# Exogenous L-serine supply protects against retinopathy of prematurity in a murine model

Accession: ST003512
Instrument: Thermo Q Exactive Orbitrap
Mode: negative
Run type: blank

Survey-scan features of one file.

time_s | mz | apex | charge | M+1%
305 | 106.0204 | 1.0e5 | - | -
307 | 110.9744 | 1.6e5 | - | -
307 | 106.0596 | 1.3e5 | - | -
309 | 135.0298 | 6.6e4 | - | -
311 | 126.9036 | 7.2e4 | - | -
312 | 106.0203 | 1.1e5 | - | -
312 | 194.9385 | 5.3e4 | - | -
315 | 106.0197 | 1.3e5 | - | -
324 | 248.8925 | 5.6e5 | - | -
326 | 250.8907 | 2.3e5 | - | -
326 | 106.0593 | 1.4e5 | - | -
326 | 107.0549 | 4.8e4 | - | -
328 | 186.9044 | 8.7e4 | - | -
331 | 146.9645 | 4.0e5 | - | -
332 | 209.9478 | 1.0e5 | 1 | 14
334 | 119.9933 | 1.1e6 | 1 | 2
334 | 235.9523 | 7.8e4 | - | -
338 | 106.0598 | 1.1e5 | 1 | 10
340 | 111.0187 | 1.1e5 | - | -
340 | 72.9919 | 1.0e5 | - | -
340 | 96.0079 | 7.9e4 | - | -
340 | 138.0295 | 5.4e4 | - | -
340 | 114.0184 | 5.0e4 | - | -
344 | 107.0147 | 4.6e4 | - | -
346 | 106.0198 | 1.3e5 | - | -
346 | 135.0298 | 5.3e4 | - | -
354 | 106.0201 | 1.0e5 | - | -
360 | 106.0599 | 1.1e5 | - | -
364 | 82.0286 | 1.2e5 | - | -
364 | 106.0197 | 1.1e5 | - | -
367 | 134.0458 | 7.0e4 | - | -
367 | 115.0387 | 4.8e4 | - | -
370 | 93.0446 | 4.8e4 | - | -
372 | 137.0342 | 1.4e5 | 1 | 6
375 | 106.0204 | 7.1e4 | - | -
394 | 106.0197 | 1.2e5 | - | -
394 | 107.0147 | 4.5e4 | - | -
395 | 82.0286 | 1.4e5 | - | -
395 | 120.0190 | 6.7e4 | - | -
395 | 135.0299 | 6.3e4 | - | -
396 | 106.0592 | 9.4e4 | - | -
396 | 68.0129 | 9.0e4 | - | -
407 | 106.0593 | 7.9e4 | - | -
413 | 106.0200 | 6.7e4 | - | -
417 | 191.0184 | 1.7e5 | 1 | 7
417 | 129.0179 | 1.3e5 | - | -
418 | 89.0231 | 6.0e5 | 1 | 2
421 | 106.0203 | 5.8e4 | - | -
425 | 106.0196 | 5.4e4 | - | -
427 | 106.0598 | 6.4e4 | - | -
437 | 106.0590 | 4.9e4 | - | -
442 | 106.0597 | 5.8e4 | - | -
450 | 106.0201 | 6.3e4 | - | -
461 | 106.0590 | 4.8e4 | - | -
462 | 128.0339 | 5.0e5 | 1 | 4
464 | 267.0726 | 1.2e5 | - | -
468 | 105.0446 | 9.8e4 | - | -
483 | 156.9428 | 4.6e4 | - | -
488 | 292.8905 | 8.5e4 | - | -
492 | 194.8673 | 6.4e4 | - | -
492 | 310.9011 | 6.0e4 | - | -
494 | 172.9566 | 1.7e6 | - | -
494 | 154.9460 | 8.9e5 | - | -
494 | 107.9328 | 6.4e4 | - | -
494 | 196.8655 | 5.6e4 | - | -
495 | 196.9930 | 2.4e5 | - | -
495 | 105.9347 | 1.5e5 | - | -
495 | 173.9561 | 1.5e5 | 1 | 13
495 | 155.9455 | 7.1e4 | - | -
502 | 129.0180 | 4.5e4 | - | -
503 | 203.0813 | 5.0e4 | - | -
508 | 174.9534 | 8.8e4 | - | -
509 | 155.9455 | 6.7e4 | - | -
512 | 171.0663 | 9.3e4 | - | -
512 | 130.0397 | 9.1e4 | - | -
514 | 115.0024 | 1.1e5 | - | -
514 | 187.0962 | 4.7e4 | - | -
516 | 135.9437 | 8.0e5 | 1 | 2
516 | 184.9366 | 6.1e4 | - | -
516 | 224.8766 | 5.8e4 | - | -
517 | 109.9407 | 6.2e4 | - | -
527 | 129.0180 | 1.1e5 | 1 | 5
527 | 136.8617 | 8.3e4 | - | -
528 | 132.8665 | 4.1e5 | - | -
528 | 125.8988 | 1.6e5 | - | -
528 | 127.8959 | 5.3e4 | - | -
529 | 208.9334 | 6.5e5 | - | -
529 | 169.8326 | 4.2e5 | - | -
529 | 167.8354 | 3.3e5 | - | -
529 | 210.9304 | 2.6e5 | - | -
529 | 134.8636 | 2.2e5 | - | -
529 | 171.8303 | 1.2e5 | - | -
529 | 250.9805 | 7.8e4 | - | -
529 | 209.9330 | 4.9e4 | 1 | 18
531 | 123.9007 | 4.8e5 | - | -
531 | 286.9110 | 1.3e5 | - | -
531 | 125.8978 | 7.1e4 | - | -
531 | 288.9080 | 4.6e4 | - | -
536 | 212.8335 | 5.2e4 | - | -
538 | 214.8317 | 5.0e4 | - | -
